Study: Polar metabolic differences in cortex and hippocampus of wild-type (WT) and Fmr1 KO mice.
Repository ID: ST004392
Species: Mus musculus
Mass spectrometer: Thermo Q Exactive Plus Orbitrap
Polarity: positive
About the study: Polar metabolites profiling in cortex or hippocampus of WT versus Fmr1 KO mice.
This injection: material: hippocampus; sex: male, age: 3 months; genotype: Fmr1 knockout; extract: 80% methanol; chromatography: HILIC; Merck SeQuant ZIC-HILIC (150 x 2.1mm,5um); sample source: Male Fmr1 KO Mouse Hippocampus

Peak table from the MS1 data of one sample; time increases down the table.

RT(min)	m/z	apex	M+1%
0.90	158.082	5.1e4	-
0.90	121.101	3.1e4	-
0.90	214.216	2.5e4	-
0.90	137.065	2.3e4	-
0.90	165.091	2.3e4	-
0.93	118.091	5.6e4	-
0.93	120.091	3.1e4	-
0.93	118.069	3.0e4	-
0.93	222.116	3.0e4	-
0.93	135.117	2.3e4	-
0.95	160.097	3.6e4	-
0.95	155.070	2.7e4	-
0.95	196.133	2.4e4	-
0.97	82.014	3.7e4	-
0.97	192.159	2.9e4	-
0.97	200.128	2.3e4	-
1.00	212.085	5.9e4	-
1.00	137.096	3.2e4	-
1.00	170.100	1.8e4	-
1.02	86.061	5.6e5	-
1.02	73.077	2.3e5	-
1.02	411.094	1.3e5	-
1.02	163.087	4.8e4	-
1.02	167.082	4.3e4	-
1.02	147.055	4.0e4	-
1.02	133.086	3.3e4	-
1.02	137.046	2.8e4	-
1.02	134.118	2.7e4	-
1.05	202.108	3.9e4	-
1.05	279.232	3.5e4	-
1.05	185.082	3.0e4	-
1.05	184.133	2.5e4	-
1.05	125.096	2.1e4	-
1.05	236.073	2.1e4	-
1.05	301.141	2.1e4	-
1.07	118.082	5.1e4	-
1.07	190.050	4.1e4	-
1.07	530.529	3.3e4	-
1.07	391.284	3.1e4	-
1.07	235.206	3.0e4	-
1.07	169.097	2.9e4	-
1.07	198.149	2.4e4	-
1.07	209.128	2.3e4	-
1.10	92.037	4.6e5	-
1.10	136.022	3.7e5	-
1.12	174.149	3.5e4	-
1.12	143.040	3.0e4	-
1.12	161.111	2.3e4	-
1.12	132.077	2.1e4	-
1.15	172.112	5.5e5	12
1.15	168.069	3.3e5	-
1.15	183.186	3.0e5	-
1.15	139.123	2.6e5	-
1.15	243.185	2.5e5	-
1.15	435.167	2.3e5	22
1.15	200.143	2.1e5	-
1.15	98.072	2.1e5	-
1.15	411.094	1.5e5	-
1.15	191.085	1.5e5	-
1.15	423.130	1.5e5	-
1.15	280.036	1.5e5	-
1.15	236.028	1.4e5	-
1.15	101.108	1.3e5	-
1.15	369.083	1.3e5	-
1.15	352.182	1.2e5	-
1.15	327.073	8.2e4	-
1.15	115.123	6.9e4	-
1.15	292.073	6.8e4	-
1.15	173.074	6.6e4	-
1.15	197.165	6.5e4	-
1.15	203.121	5.8e4	-
1.15	238.026	5.5e4	-
1.15	222.112	5.3e4	-
1.15	74.099	5.1e4	-
1.15	256.169	5.0e4	-
1.15	201.139	4.7e4	-
1.15	137.107	4.3e4	-
1.15	314.284	4.2e4	-
1.15	170.154	4.0e4	-
1.15	470.420	4.0e4	-
1.15	283.175	4.0e4	-
1.15	169.086	3.9e4	-
1.15	266.284	3.8e4	-
1.15	214.159	3.8e4	-
1.15	145.097	3.7e4	-
1.15	184.170	3.6e4	-
1.15	107.086	3.6e4	-
1.15	134.060	3.5e4	-
1.15	208.133	3.4e4	-
1.15	231.149	3.3e4	-
1.15	148.087	3.2e4	-
1.15	186.124	3.1e4	-
1.15	149.082	3.0e4	-
1.15	162.091	2.7e4	-
1.15	121.101	2.5e4	-
1.15	117.066	2.4e4	-
1.17	130.154	5.8e4	-
1.17	212.033	3.5e4	-
1.19	143.064	5.6e4	-
1.19	410.274	4.0e4	-
1.19	160.170	3.7e4	-
1.19	163.098	3.7e4	-
1.19	95.050	3.1e4	-
1.19	284.331	2.6e4	-
1.19	184.206	2.4e4	-
1.22	213.123	2.7e4	-
1.24	86.061	4.9e5	-
1.24	105.954	4.3e5	-
1.24	224.914	4.0e5	-
1.24	226.913	3.1e5	-
1.24	121.966	1.4e5	-
1.24	274.097	1.3e5	-
1.24	79.042	2.7e4	-
1.27	260.194	3.0e4	-
1.29	164.136	2.4e4	-
1.32	124.112	2.8e4	-
1.34	262.143	3.8e4	-
1.34	137.046	3.2e4	-
1.34	189.122	2.6e4	-
1.36	212.091	2.1e5	-
1.36	858.524	1.1e5	-
1.36	212.085	9.5e4	-
1.36	93.059	8.2e4	-
1.36	215.094	4.3e4	-
1.39	729.607	2.3e5	-
1.39	213.138	1.3e5	-
1.39	209.107	1.2e5	-
1.39	909.545	9.9e4	-
1.39	229.170	9.8e4	-
1.39	131.156	3.8e4	-
1.41	876.559	5.3e5	52
1.41	92.949	4.1e5	-
1.41	726.587	4.1e5	48
1.41	744.598	4.1e5	42
1.41	859.532	4.0e5	44
1.41	902.575	3.6e5	54
1.41	834.528	3.2e5	58
1.41	885.547	3.1e5	47
1.41	551.503	2.9e5	28
1.41	884.543	2.5e5	-
1.41	663.453	2.0e5	44
1.41	808.511	1.8e5	62
1.41	810.527	1.5e5	56
1.41	475.297	1.5e5	-
1.41	880.511	1.4e5	69
1.41	583.385	1.3e5	-
1.41	623.503	1.2e5	49
1.41	784.513	1.2e5	-
1.41	133.076	1.2e5	-
1.41	890.636	1.2e5	44
1.41	158.083	1.1e5	-
1.41	564.535	1.0e5	-
1.41	92.947	1.0e5	-
1.41	492.324	1.0e5	-
1.41	816.576	9.7e4	-
1.41	792.671	8.0e4	-
1.41	520.355	7.5e4	-
1.41	700.572	7.2e4	-
1.41	754.618	6.8e4	-
1.41	100.510	6.8e4	-
1.41	386.277	4.2e4	-
1.41	786.525	3.7e4	-
1.44	840.575	4.8e5	48
1.44	278.038	3.3e5	-
1.44	651.534	3.2e5	51
1.44	371.101	2.9e5	-
1.44	369.084	2.2e5	-
1.44	93.060	2.1e5	-
1.44	782.646	2.0e5	-
1.44	223.064	1.9e5	-
1.44	81.618	1.8e5	-
1.44	236.028	1.7e5	-
1.44	280.036	1.4e5	-
1.44	313.273	1.4e5	-
1.44	355.069	1.3e5	-
1.44	605.550	1.2e5	61
1.44	554.176	1.2e5	-
1.44	603.534	1.1e5	-
1.44	530.348	1.1e5	-
1.44	84.620	1.1e5	-
1.44	784.663	1.0e5	-
1.44	703.214	1.0e5	62
1.44	629.195	9.9e4	-
1.44	159.075	9.3e4	-
1.44	776.232	9.0e4	-
1.44	824.554	8.3e4	-
1.44	463.130	8.0e4	-
1.44	445.120	8.0e4	-
1.44	437.303	7.7e4	-
1.44	777.232	7.6e4	-
1.44	281.051	6.3e4	-
1.44	856.511	6.1e4	-
1.44	87.839	5.3e4	-
1.44	826.675	4.8e4	-
1.44	84.725	4.6e4	-
1.44	549.487	4.4e4	-
1.46	834.600	5.0e5	49
1.46	485.289	4.3e5	29
1.46	810.680	2.9e5	48
1.46	774.542	2.9e5	50
